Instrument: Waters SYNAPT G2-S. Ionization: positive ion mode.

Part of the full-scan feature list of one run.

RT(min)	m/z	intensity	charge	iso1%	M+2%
12.16	245.137	4.6e2	-	-	-
12.16	127.086	3.9e2	-	-	-
12.16	167.091	3.5e2	-	-	-
12.16	172.112	2.8e2	-	-	-
12.16	817.662	2.3e2	-	-	-
12.16	269.134	2.3e2	-	-	-
12.24	176.117	7.1e2	-	-	-
12.24	150.127	5.5e2	-	-	-
12.24	289.154	5.2e2	-	-	-
12.24	161.106	5.0e2	-	-	-
12.24	190.108	4.4e2	-	-	-
12.24	192.136	3.9e2	-	-	-
12.24	133.075	3.8e2	-	-	-
12.24	134.096	3.8e2	-	-	-
12.24	373.218	3.7e2	-	-	-
12.24	286.949	3.6e2	-	-	-
12.24	398.238	3.5e2	-	-	-
12.24	221.114	2.9e2	-	-	-
12.24	399.246	2.7e2	-	-	-
12.24	831.674	2.6e2	-	-	-
12.24	327.899	2.6e2	-	-	-
12.24	100.075	2.6e2	-	-	-
12.24	274.096	2.6e2	-	-	-
12.24	724.781	2.3e2	-	-	-
12.24	614.807	1.8e2	-	-	-
12.30	335.123	1.1e3	-	-	-
12.30	125.070	6.5e2	-	-	-
12.30	301.139	6.0e2	-	-	-
12.30	696.005	5.4e2	-	-	-
12.30	166.108	5.3e2	-	-	-
12.30	207.123	4.4e2	-	-	-
12.30	227.126	3.7e2	-	-	-
12.30	318.121	3.6e2	-	-	-
12.30	222.146	3.0e2	-	-	-
12.30	192.174	2.9e2	-	-	-
12.30	160.086	2.5e2	-	-	-
12.30	244.120	2.2e2	-	-	-
12.30	844.773	2.1e2	-	-	-
12.30	437.202	1.9e2	-	-	-
12.36	109.075	1.0e3	-	-	-
12.36	371.160	9.5e2	-	-	-
12.36	405.169	6.8e2	-	-	-
12.36	152.117	6.7e2	-	-	-
12.36	387.134	3.8e2	-	-	-
12.36	337.233	3.8e2	-	-	-
12.36	181.095	3.4e2	-	-	-
12.36	113.071	3.3e2	-	-	-
12.36	792.763	3.2e2	-	-	-
12.36	650.849	3.1e2	-	-	-
12.36	206.128	3.0e2	-	-	-
12.36	220.114	2.6e2	-	-	-
12.36	677.473	2.5e2	-	-	-
12.44	108.080	5.6e2	-	-	-
12.44	139.122	5.2e2	-	-	-
12.44	135.091	4.0e2	-	-	-
12.44	356.188	3.5e2	-	-	-
12.44	449.195	2.8e2	-	-	-
12.44	283.174	2.6e2	-	-	-
12.44	252.875	2.5e2	-	-	-
12.44	232.143	2.4e2	-	-	-
12.44	232.155	2.1e2	-	-	-
12.44	368.423	2.1e2	-	-	-
12.49	174.127	1.4e3	-	-	-
12.49	152.081	3.9e2	-	-	-
12.49	178.133	3.8e2	-	-	-
12.49	766.757	3.5e2	-	-	-
12.49	174.086	3.3e2	-	-	-
12.49	231.142	3.2e2	-	-	-
12.49	438.852	2.9e2	-	-	-
12.49	110.059	2.6e2	-	-	-
12.49	514.877	2.5e2	-	-	-
12.49	325.270	2.4e2	-	-	-
12.49	153.064	2.4e2	-	-	-
12.57	151.097	5.5e2	-	-	-
12.57	329.191	3.9e2	-	-	-
12.57	218.129	3.7e2	-	-	-
12.57	395.889	2.8e2	-	-	-
12.57	104.070	2.6e2	-	-	-
12.63	110.071	1.3e3	-	-	-
12.63	339.156	1.0e3	-	-	-
12.63	175.097	5.2e2	-	-	-
12.63	192.112	4.3e2	-	-	-
12.63	286.308	2.9e2	-	-	-
12.63	126.102	2.8e2	-	-	-
12.63	333.332	2.8e2	-	-	-
12.63	121.075	2.4e2	-	-	-
12.63	193.143	1.9e2	-	-	-
12.63	126.091	1.7e2	-	-	-
12.71	354.282	1.1e3	-	-	-
12.71	274.169	6.0e2	-	-	-
12.71	245.135	4.1e2	-	-	-
12.71	175.953	2.8e2	-	-	-
12.71	369.295	2.4e2	-	-	-
12.71	262.179	2.3e2	-	-	-
12.71	265.139	2.3e2	-	-	-
12.71	181.132	2.2e2	-	-	-
12.77	138.102	1.1e3	-	-	-
12.77	190.132	4.4e2	-	-	-
12.77	190.097	4.0e2	-	-	-
12.77	167.117	3.9e2	-	-	-
12.77	277.103	3.8e2	-	-	-
12.77	239.147	3.2e2	-	-	-
12.77	221.161	3.1e2	-	-	-
12.77	326.888	2.8e2	-	-	-
12.77	191.028	2.6e2	-	-	-
12.77	246.160	2.5e2	-	-	-
12.77	302.163	1.8e2	-	-	-
12.82	107.060	5.2e2	-	-	-
12.82	376.255	2.9e2	-	-	-
12.82	180.068	2.6e2	-	-	-
12.82	299.144	2.4e2	-	-	-
12.82	376.214	2.3e2	-	-	-
12.82	329.155	1.9e2	-	-	-
12.90	158.096	1.3e3	-	-	-
12.90	153.101	5.1e2	-	-	-
12.90	164.106	4.1e2	-	-	-
12.90	122.071	2.8e2	-	-	-
12.90	248.167	2.7e2	-	-	-
12.90	181.115	2.5e2	-	-	-
12.90	141.102	2.4e2	-	-	-
12.96	153.112	5.0e2	-	-	-
12.96	207.123	4.0e2	-	-	-
12.96	313.160	3.8e2	-	-	-
12.96	402.359	2.6e2	-	-	-
12.96	191.091	2.3e2	-	-	-
13.04	273.093	1.5e3	-	-	-
13.04	335.122	1.3e3	-	-	-
13.04	166.096	1.0e3	-	-	-
13.04	136.086	7.4e2	-	-	-
13.04	185.113	6.7e2	-	-	-
13.04	285.201	4.9e2	-	-	-
13.04	691.483	4.4e2	-	-	-
13.04	189.051	4.0e2	-	-	-
13.04	174.102	3.9e2	-	-	-
13.04	188.117	3.6e2	-	-	-
13.04	803.643	3.6e2	-	-	-
13.04	285.132	3.3e2	-	-	-
13.04	359.200	3.2e2	-	-	-
13.04	259.150	2.9e2	-	-	-
13.04	318.121	2.4e2	-	-	-
13.09	123.940	8.6e2	-	-	-
13.09	144.080	6.9e2	-	-	-
13.09	138.091	6.7e2	-	-	-
13.09	193.130	6.2e2	-	-	-
13.09	103.075	6.1e2	-	-	-
13.09	180.101	4.4e2	-	-	-
13.09	157.082	4.3e2	-	-	-
13.09	199.093	3.7e2	-	-	-
13.09	179.128	3.5e2	-	-	-
13.09	221.138	3.0e2	-	-	-
13.09	241.106	2.4e2	-	-	-
13.17	148.086	1.6e3	-	-	-
13.17	213.109	1.5e3	-	-	-
13.17	259.914	1.1e3	-	-	-
13.17	243.940	1.1e3	-	-	-
13.17	107.966	9.2e2	-	-	-
13.17	139.914	6.6e2	-	-	-
13.17	178.121	6.3e2	-	-	-
13.17	191.129	4.5e2	-	-	-
13.17	453.843	3.8e2	-	-	-
13.17	203.128	3.8e2	-	-	-
13.17	506.839	3.6e2	-	-	-
13.23	216.921	1.8e3	-	-	-
13.23	368.869	1.7e3	-	-	-
13.23	146.980	1.3e3	-	-	-
13.23	379.911	1.1e3	-	-	-
13.23	452.828	1.1e3	-	-	-
13.23	463.874	1.1e3	-	-	-
13.23	163.097	1.0e3	-	-	-
13.23	128.143	9.9e2	-	-	-
13.23	248.869	9.7e2	-	-	-
13.23	504.842	9.5e2	-	-	-
13.23	326.884	9.2e2	-	-	-
13.23	274.871	9.1e2	-	-	-
13.23	478.830	8.9e2	-	-	-
13.23	231.121	8.3e2	-	-	-
13.23	384.842	7.8e2	-	-	-
13.23	216.125	7.5e2	-	-	-
13.23	190.910	7.4e2	-	-	-
13.23	656.788	7.4e2	-	-	-
13.23	599.845	6.6e2	-	-	-
13.23	290.072	6.2e2	-	-	-
13.23	751.791	6.0e2	-	-	-
13.23	370.868	6.0e2	-	-	-
13.23	204.123	5.9e2	-	-	-
13.23	112.895	5.8e2	-	-	-
13.23	546.817	5.4e2	-	-	-
13.23	447.888	4.8e2	-	-	-
13.23	590.799	4.2e2	-	-	-
13.23	292.070	3.8e2	-	-	-
13.23	845.784	3.6e2	-	-	-
13.23	343.171	3.6e2	-	-	-
13.23	686.198	3.3e2	-	-	-
13.23	350.253	3.2e2	-	-	-
13.29	134.071	5.7e2	-	-	-
13.29	126.077	3.9e2	-	-	-
13.29	421.143	3.0e2	-	-	-
13.37	189.112	8.9e2	-	-	-
13.43	109.968	1.7e3	-	-	-
13.43	122.963	1.5e3	-	-	-
13.43	133.063	1.0e3	-	-	-
13.43	121.957	6.7e2	-	-	-
13.43	127.955	4.8e2	-	-	-
13.51	108.961	1.4e3	-	-	-
13.51	156.889	1.3e3	-	-	-
13.51	220.110	5.6e2	-	-	-
13.51	154.966	4.0e2	-	-	-
13.51	109.959	3.7e2	-	-	-
13.51	177.957	3.0e2	-	-	-
13.51	104.957	2.3e2	-	-	-
13.56	230.888	1.4e3	-	-	-
13.56	139.963	5.1e2	-	-	-
13.56	101.985	4.1e2	-	-	-
13.56	158.002	3.9e2	-	-	-
13.64	160.963	7.7e2	-	-	-
13.64	138.960	7.5e2	-	-	-
13.64	201.954	6.8e2	-	-	-
13.64	258.884	3.8e2	-	-	-
13.64	202.895	2.6e2	-	-	-
13.70	124.955	9.2e2	-	-	-
13.70	111.968	8.6e2	-	-	-
13.70	307.857	7.6e2	-	-	-
13.70	145.929	7.4e2	-	-	-
13.70	135.991	5.8e2	-	-	-
13.70	321.885	4.8e2	-	-	-
13.70	192.921	4.6e2	-	-	-
13.70	127.978	4.5e2	-	-	-
13.70	234.862	3.8e2	-	-	-
13.70	217.858	3.6e2	-	-	-
13.70	110.960	2.2e2	-	-	-
13.70	160.956	2.2e2	-	-	-
13.76	191.940	1.6e3	-	-	-
13.76	116.975	1.1e3	-	-	-
13.76	262.855	1.1e3	-	-	-
13.76	196.911	1.0e3	-	-	-
13.76	116.950	9.7e2	-	-	-
13.76	201.886	9.7e2	-	-	-
13.76	101.939	9.2e2	-	-	-
13.76	247.891	8.4e2	-	-	-
13.76	179.916	8.1e2	-	-	-
13.76	173.982	7.1e2	-	-	-
13.76	279.863	7.0e2	-	-	-
13.76	149.906	5.9e2	-	-	-
13.76	396.788	4.2e2	-	-	-
13.76	173.929	2.9e2	-	-	-
13.76	246.908	2.5e2	-	-	-
13.76	293.856	2.3e2	-	-	-
13.76	185.926	1.8e2	-	-	-
13.84	142.965	1.9e3	1	10	-
13.84	172.976	1.4e3	-	-	-
13.84	131.950	1.1e3	-	-	-
13.84	276.883	9.2e2	-	-	-
13.84	275.886	7.1e2	-	-	-
13.84	177.966	6.1e2	-	-	-
13.84	102.012	5.9e2	-	-	-
13.84	114.959	5.6e2	-	-	-
13.84	188.936	5.0e2	-	-	-
13.84	411.753	4.7e2	-	-	-
13.84	150.913	4.6e2	-	-	-
13.84	260.860	4.1e2	-	-	-
13.84	112.979	3.8e2	-	-	-
13.84	326.863	2.8e2	-	-	-
13.84	289.910	2.6e2	-	-	-
13.84	202.959	1.6e2	-	-	-
13.89	303.882	6.4e2	-	-	-
13.89	392.812	6.2e2	-	-	-
13.89	322.887	5.8e2	-	-	-
13.89	367.824	4.0e2	-	-	-
13.89	218.866	3.9e2	-	-	-
13.89	183.956	3.6e2	-	-	-
13.89	142.929	3.3e2	-	-	-
13.89	149.958	3.1e2	-	-	-
13.89	269.872	2.7e2	-	-	-
13.89	134.961	2.0e2	-	-	-
13.89	124.975	1.9e2	-	-	-
13.89	394.851	1.7e2	-	-	-
13.97	357.839	5.0e2	-	-	-
13.97	166.932	4.6e2	-	-	-
13.97	261.916	3.0e2	-	-	-
13.97	155.961	2.5e2	-	-	-
13.97	311.834	2.2e2	-	-	-
13.97	178.908	1.4e2	-	-	-
13.97	334.821	1.3e2	-	-	-
14.03	375.848	3.8e2	-	-	-
14.03	217.893	2.6e2	-	-	-
14.03	194.947	2.6e2	-	-	-
14.03	168.916	2.5e2	-	-	-
14.03	165.922	1.5e2	-	-	-
14.03	203.919	1.4e2	-	-	-
14.10	246.891	2.5e2	-	-	-
14.10	261.129	2.1e2	-	-	-
14.10	263.903	1.6e2	-	-	-
14.10	386.893	1.4e2	-	-	-
14.10	151.945	1.3e2	-	-	-
14.16	131.961	4.5e2	-	-	-
14.16	149.907	4.4e2	-	-	-
14.16	270.886	2.0e2	-	-	-
14.16	159.116	1.5e2	-	-	-
14.22	414.266	4.6e2	-	-	-
14.22	152.921	2.6e2	-	-	-
14.22	187.129	2.0e2	-	-	-
14.22	192.910	1.6e2	-	-	-
14.22	329.846	1.6e2	-	-	-
14.22	199.942	1.1e2	-	-	-
14.29	286.918	5.8e2	-	-	-
14.29	197.899	4.3e2	-	-	-
14.29	234.941	4.1e2	-	-	-
14.29	100.932	4.1e2	-	-	-
14.29	389.810	3.9e2	-	-	-
14.29	270.907	3.6e2	-	-	-
14.29	273.887	2.9e2	-	-	-
14.29	348.885	2.4e2	-	-	-
14.29	184.884	2.2e2	-	-	-
14.29	317.851	1.9e2	-	-	-
14.29	118.920	1.3e2	-	-	-
14.35	222.958	5.0e2	-	-	-
14.35	275.880	3.3e2	-	-	-
14.35	243.897	2.6e2	-	-	-
14.35	260.884	2.3e2	-	-	-
14.35	248.958	2.2e2	-	-	-
14.35	207.984	2.1e2	-	-	-
14.35	183.924	2.0e2	-	-	-
14.35	313.882	2.0e2	-	-	-
14.35	280.865	1.9e2	-	-	-
14.35	101.986	1.8e2	-	-	-
14.35	389.817	1.6e2	-	-	-
14.35	331.843	1.6e2	-	-	-
14.35	453.780	1.5e2	-	-	-
14.43	269.904	2.5e2	-	-	-
14.43	264.933	1.6e2	-	-	-
14.49	386.831	1.4e2	-	-	-
14.56	246.894	2.7e2	-	-	-
14.62	114.961	2.1e2	-	-	-
14.62	247.884	1.8e2	-	-	-
14.62	341.027	7.8e1	-	-	-
14.68	276.886	2.9e2	-	-	-
